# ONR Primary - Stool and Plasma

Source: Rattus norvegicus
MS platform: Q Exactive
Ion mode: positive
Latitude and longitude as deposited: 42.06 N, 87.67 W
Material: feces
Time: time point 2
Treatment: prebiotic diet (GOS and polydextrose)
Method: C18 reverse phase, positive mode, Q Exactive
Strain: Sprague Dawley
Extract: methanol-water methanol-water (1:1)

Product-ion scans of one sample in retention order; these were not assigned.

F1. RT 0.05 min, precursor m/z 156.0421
	70.9057 ; intensité 2
	72.9379 ; intensité 30
	73.9384 ; intensité 3
	74.0971 ; intensité 17
	90.9483 ; intensité 12
	96.9690 ; intensité 2
	108.9586 ; intensité 3
	113.9641 ; intensité 37
	115.9641 ; intensité 5
	130.0629 ; intensité 9
	131.9743 ; intensité 27
	132.9592 ; intensité 3
	156.0422 ; intensité 100

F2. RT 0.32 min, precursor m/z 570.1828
	60.0768 ; intensité 6
	79.0463 ; intensité 6
	85.0292 ; intensité 8
	149.9723 ; intensité 9
	154.0845 ; intensité 8
	213.8802 ; intensité 6
	459.1746 ; intensité 100
	460.1764 ; intensité 10
	564.0051 ; intensité 8
	570.1830 ; intensité 47

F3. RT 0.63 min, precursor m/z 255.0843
	81.0344 ; intensité 9
	83.0498 ; intensité 8
	84.0450 ; intensité 10
	84.0814 ; intensité 11
	86.0970 ; intensité 6
	98.0608 ; intensité 6
	111.0448 ; intensité 7
	150.0914 ; intensité 6
	191.1181 ; intensité 9
	195.1138 ; intensité 8
	196.0968 ; intensité 10
	209.1295 ; intensité 7
	227.1393 ; intensité 10
	255.0837 ; intensité 100

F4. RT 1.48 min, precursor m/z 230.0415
	50.9753 ; intensité 7
	138.0371 ; intensité 9
	158.0266 ; intensité 10
	184.0426 ; intensité 30
	230.0452 ; intensité 100

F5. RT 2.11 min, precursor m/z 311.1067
	55.0550 ; intensité 6
	76.9922 ; intensité 3
	84.0814 ; intensité 4
	101.0606 ; intensité 4
	167.0342 ; intensité 4
	197.0898 ; intensité 5
	211.0529 ; intensité 23
	311.1068 ; intensité 100

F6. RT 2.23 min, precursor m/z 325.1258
	84.0817 ; intensité 6
	100.0766 ; intensité 6
	101.0602 ; intensité 12
	101.1118 ; intensité 5
	108.8935 ; intensité 6
	110.9024 ; intensité 5
	129.1025 ; intensité 8
	307.1167 ; intensité 7
	325.1273 ; intensité 100

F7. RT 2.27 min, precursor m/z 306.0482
	70.0657 ; intensité 6
	84.0815 ; intensité 7
	86.0970 ; intensité 7
	154.9520 ; intensité 6
	228.1595 ; intensité 10
	258.0436 ; intensité 10
	263.0417 ; intensité 8
	291.0244 ; intensité 18
	306.0482 ; intensité 100

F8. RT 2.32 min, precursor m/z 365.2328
	70.0660 ; intensité 13
	86.0970 ; intensité 7
	107.0864 ; intensité 9
	131.0860 ; intensité 8
	133.1019 ; intensité 9
	143.0861 ; intensité 6
	145.1013 ; intensité 7
	157.1009 ; intensité 7
	171.1175 ; intensité 7
	293.1921 ; intensité 8
	311.2014 ; intensité 12
	329.2114 ; intensité 11
	347.2211 ; intensité 8
	365.2330 ; intensité 100

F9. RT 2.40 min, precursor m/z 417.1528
	52.9845 ; intensité 5
	70.0660 ; intensité 8
	86.0970 ; intensité 16
	192.0782 ; intensité 7
	383.4408 ; intensité 7
	417.1535 ; intensité 100

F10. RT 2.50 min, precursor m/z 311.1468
	84.0816 ; intensité 3
	120.0819 ; intensité 3
	130.0496 ; intensité 3
	155.0849 ; intensité 3
	211.0755 ; intensité 100
	212.0793 ; intensité 9
	225.0910 ; intensité 10
	251.1064 ; intensité 6
	253.0860 ; intensité 21
	269.1192 ; intensité 4
	272.2658 ; intensité 3
	275.1064 ; intensité 4
	293.1899 ; intensité 5
	311.1477 ; intensité 80

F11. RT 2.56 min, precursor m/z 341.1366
	57.0270 ; intensité 3
	70.0659 ; intensité 4
	86.0970 ; intensité 9
	122.0505 ; intensité 4
	137.8495 ; intensité 4
	139.1263 ; intensité 4
	341.1347 ; intensité 100

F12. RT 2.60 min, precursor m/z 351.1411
	73.0117 ; intensité 6
	75.0771 ; intensité 6
	83.8857 ; intensité 6
	84.0449 ; intensité 10
	84.0815 ; intensité 11
	86.0970 ; intensité 15
	127.0402 ; intensité 6
	129.1019 ; intensité 8
	145.1008 ; intensité 7
	329.3838 ; intensité 8
	333.1306 ; intensité 13
	351.1418 ; intensité 100

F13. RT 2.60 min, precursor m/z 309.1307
	55.0551 ; intensité 3
	70.0659 ; intensité 4
	70.0738 ; intensité 3
	72.0814 ; intensité 5
	83.0861 ; intensité 4
	84.0816 ; intensité 4
	86.0973 ; intensité 4
	112.8555 ; intensité 3
	121.0654 ; intensité 4
	126.0916 ; intensité 4
	139.0503 ; intensité 11
	291.1219 ; intensité 12
	309.1314 ; intensité 100

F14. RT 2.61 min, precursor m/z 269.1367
	81.0703 ; intensité 6
	86.0969 ; intensité 5
	95.0861 ; intensité 7
	113.8607 ; intensité 4
	145.1021 ; intensité 6
	224.2852 ; intensité 4
	241.1974 ; intensité 4
	251.1798 ; intensité 9
	269.1361 ; intensité 100

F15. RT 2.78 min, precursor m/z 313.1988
	83.9355 ; intensité 6
	84.0814 ; intensité 7
	105.0701 ; intensité 7
	107.0498 ; intensité 7
	114.0666 ; intensité 7
	123.0446 ; intensité 12
	133.1013 ; intensité 7
	169.0856 ; intensité 6
	183.1169 ; intensité 6
	215.9180 ; intensité 6
	225.0911 ; intensité 11
	252.1718 ; intensité 5
	267.1766 ; intensité 9
	313.1992 ; intensité 100

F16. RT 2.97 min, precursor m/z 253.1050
	81.0705 ; intensité 9
	95.0859 ; intensité 8
	105.0702 ; intensité 6
	121.1015 ; intensité 6
	171.1170 ; intensité 10
	175.1122 ; intensité 7
	193.0859 ; intensité 14
	193.1220 ; intensité 6
	197.1324 ; intensité 8
	207.1019 ; intensité 12
	207.1373 ; intensité 7
	217.1235 ; intensité 7
	235.1326 ; intensité 7
	253.1049 ; intensité 100

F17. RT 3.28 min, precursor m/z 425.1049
	84.0814 ; intensité 5
	86.0970 ; intensité 5
	116.0566 ; intensité 4
	180.1026 ; intensité 5
	182.0491 ; intensité 4
	200.0597 ; intensité 4
	236.0602 ; intensité 14
	254.0700 ; intensité 100
	272.0804 ; intensité 12
	343.1345 ; intensité 22
	361.1434 ; intensité 86
	362.1467 ; intensité 7
	379.1547 ; intensité 42
	380.1559 ; intensité 5

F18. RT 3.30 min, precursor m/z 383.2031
	84.0814 ; intensité 4
	93.0709 ; intensité 3
	105.0706 ; intensité 4
	109.1018 ; intensité 3
	145.1016 ; intensité 3
	159.1165 ; intensité 4
	180.1015 ; intensité 6
	197.1323 ; intensité 5
	224.9020 ; intensité 4
	237.1632 ; intensité 4
	305.0110 ; intensité 3
	365.1944 ; intensité 8
	383.2040 ; intensité 100

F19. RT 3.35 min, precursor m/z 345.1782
	70.0658 ; intensité 5
	79.0551 ; intensité 4
	95.0863 ; intensité 5
	137.0599 ; intensité 8
	144.1022 ; intensité 5
	157.1008 ; intensité 5
	178.0842 ; intensité 12
	190.0846 ; intensité 24
	202.0841 ; intensité 12
	253.1936 ; intensité 5
	327.1673 ; intensité 100
	327.2296 ; intensité 7
	328.1697 ; intensité 12
	345.1774 ; intensité 99

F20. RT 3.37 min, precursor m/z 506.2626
	52.9032 ; intensité 4
	63.0683 ; intensité 4
	67.9353 ; intensité 4
	86.0967 ; intensité 5
	93.8775 ; intensité 4
	127.0257 ; intensité 4
	140.0689 ; intensité 6
	175.1628 ; intensité 5
	180.2022 ; intensité 4
	506.2599 ; intensité 100

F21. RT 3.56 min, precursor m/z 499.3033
	58.9866 ; intensité 5
	59.0740 ; intensité 5
	156.0770 ; intensité 15
	158.0383 ; intensité 6
	499.3098 ; intensité 100

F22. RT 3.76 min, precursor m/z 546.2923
	70.0661 ; intensité 3
	86.0971 ; intensité 5
	117.9531 ; intensité 3
	140.0681 ; intensité 3
	150.0773 ; intensité 8
	174.0772 ; intensité 9
	192.0883 ; intensité 8
	284.1877 ; intensité 10
	302.1977 ; intensité 100
	303.2005 ; intensité 12
	479.9121 ; intensité 3

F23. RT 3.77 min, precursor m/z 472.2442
	86.0969 ; intensité 1
	124.0760 ; intensité 5
	166.0868 ; intensité 1
	168.0659 ; intensité 4
	180.1021 ; intensité 100
	181.1054 ; intensité 6
	303.1703 ; intensité 28
	304.1728 ; intensité 3
	347.1605 ; intensité 27
	348.1664 ; intensité 3
	472.2449 ; intensité 4

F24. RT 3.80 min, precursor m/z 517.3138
	84.0811 ; intensité 8
	107.0855 ; intensité 6
	130.0505 ; intensité 15
	213.1234 ; intensité 12
	379.3060 ; intensité 6
	517.3170 ; intensité 100

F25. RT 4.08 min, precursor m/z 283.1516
	93.0698 ; intensité 4
	95.0857 ; intensité 6
	109.1010 ; intensité 3
	131.0853 ; intensité 5
	135.1166 ; intensité 3
	143.0848 ; intensité 3
	159.1165 ; intensité 3
	161.1312 ; intensité 5
	173.1311 ; intensité 5
	197.1312 ; intensité 4
	209.1323 ; intensité 4
	237.1619 ; intensité 10
	265.1407 ; intensité 5
	283.1497 ; intensité 100

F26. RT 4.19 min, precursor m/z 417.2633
	81.0708 ; intensité 27
	85.0655 ; intensité 25
	93.0704 ; intensité 23
	95.0860 ; intensité 33
	107.0859 ; intensité 52
	135.0808 ; intensité 23
	159.1174 ; intensité 23
	167.0701 ; intensité 26
	181.0492 ; intensité 27
	353.2477 ; intensité 33
	363.2325 ; intensité 35
	381.2422 ; intensité 100
	399.2530 ; intensité 92
	417.2679 ; intensité 60

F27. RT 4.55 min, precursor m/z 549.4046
	70.0659 ; intensité 10
	75.9681 ; intensité 6
	77.9361 ; intensité 6
	77.9969 ; intensité 6
	117.9596 ; intensité 7
	147.1324 ; intensité 7
	158.0923 ; intensité 15
	175.1190 ; intensité 19
	257.1072 ; intensité 67
	549.3967 ; intensité 100

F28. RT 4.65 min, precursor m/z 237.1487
	81.0706 ; intensité 12
	95.0860 ; intensité 11
	123.0806 ; intensité 7
	135.0806 ; intensité 21
	177.1279 ; intensité 9
	181.0861 ; intensité 29
	191.1434 ; intensité 10
	193.1585 ; intensité 10
	194.0778 ; intensité 12
	195.1378 ; intensité 42
	209.1537 ; intensité 10
	219.1384 ; intensité 9
	224.1247 ; intensité 8
	237.1473 ; intensité 100

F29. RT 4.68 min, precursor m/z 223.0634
	56.9656 ; intensité 6
	73.0475 ; intensité 4
	81.0706 ; intensité 7
	91.0580 ; intensité 8
	93.0704 ; intensité 6
	95.0860 ; intensité 7
	109.1013 ; intensité 6
	121.1011 ; intensité 6
	181.1010 ; intensité 6
	207.0330 ; intensité 9
	208.1248 ; intensité 5
	209.0107 ; intensité 8
	215.1189 ; intensité 12
	223.0635 ; intensité 100

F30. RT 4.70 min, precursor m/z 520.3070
	95.0860 ; intensité 4
	121.0288 ; intensité 6
	121.1017 ; intensité 3
	133.1009 ; intensité 4
	135.1169 ; intensité 4
	163.1121 ; intensité 4
	167.0697 ; intensité 3
	295.9242 ; intensité 4
	331.1065 ; intensité 5
	333.7650 ; intensité 4
	347.3356 ; intensité 3
	383.1489 ; intensité 5
	461.2127 ; intensité 3
	520.3058 ; intensité 100
